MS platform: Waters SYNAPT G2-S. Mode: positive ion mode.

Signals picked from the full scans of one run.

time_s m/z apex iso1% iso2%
830 262.858 1.2e3 - -
830 135.992 8.0e2 - -
830 234.864 6.8e2 - -
830 258.888 5.5e2 - -
830 325.870 4.9e2 - -
830 196.411 4.7e2 - -
830 168.917 4.7e2 - -
830 217.860 4.5e2 - -
830 162.938 3.9e2 - -
830 297.833 3.7e2 - -
830 263.871 3.3e2 - -
830 231.960 2.9e2 - -
830 321.886 2.0e2 - -
835 201.887 1.2e3 - -
835 275.888 6.7e2 - -
835 219.898 5.9e2 - -
835 206.949 3.7e2 - -
835 160.964 3.0e2 - -
835 233.913 2.8e2 - -
838 214.384 2.4e2 - -
838 198.398 2.3e2 - -
838 196.888 1.8e2 - -
838 131.974 1.7e2 - -
843 213.922 1.1e3 - -
843 192.931 7.2e2 - -
843 173.931 5.1e2 - -
843 185.928 4.8e2 - -
843 263.905 4.7e2 - -
843 290.857 4.4e2 - -
843 348.887 4.2e2 - -
843 158.003 4.1e2 - -
843 182.934 3.5e2 - -
843 392.813 3.3e2 - -
843 193.949 3.2e2 - -
843 369.832 3.1e2 - -
843 368.830 3.0e2 - -
843 172.924 2.4e2 - -
846 191.932 1.2e3 - -
846 197.909 4.7e2 - -
846 425.834 4.7e2 - -
846 343.811 3.8e2 - -
846 296.904 3.7e2 - -
846 228.884 3.6e2 - -
846 194.006 2.9e2 - -
846 227.938 2.1e2 - -
846 307.941 2.0e2 - -
851 237.934 5.9e2 - -
851 317.854 3.0e2 - -
851 412.763 1.7e2 - -
851 157.898 1.5e2 - -
851 119.090 1.3e2 - -
854 251.909 5.3e2 - -
854 233.877 2.2e2 - -
854 226.954 1.6e2 - -
858 218.865 3.4e2 - -
858 387.840 2.1e2 - -
858 363.818 1.4e2 - -
862 385.838 5.2e2 - -
862 243.900 4.7e2 - -
862 140.973 1.7e2 - -
862 295.868 1.6e2 - -
866 310.933 3.2e2 - -
866 392.818 2.9e2 - -
866 183.932 2.8e2 - -
866 321.882 1.9e2 - -
866 130.050 1.9e2 - -
866 387.818 1.4e2 - -
870 240.004 1.4e2 - -
874 301.847 2.0e2 - -
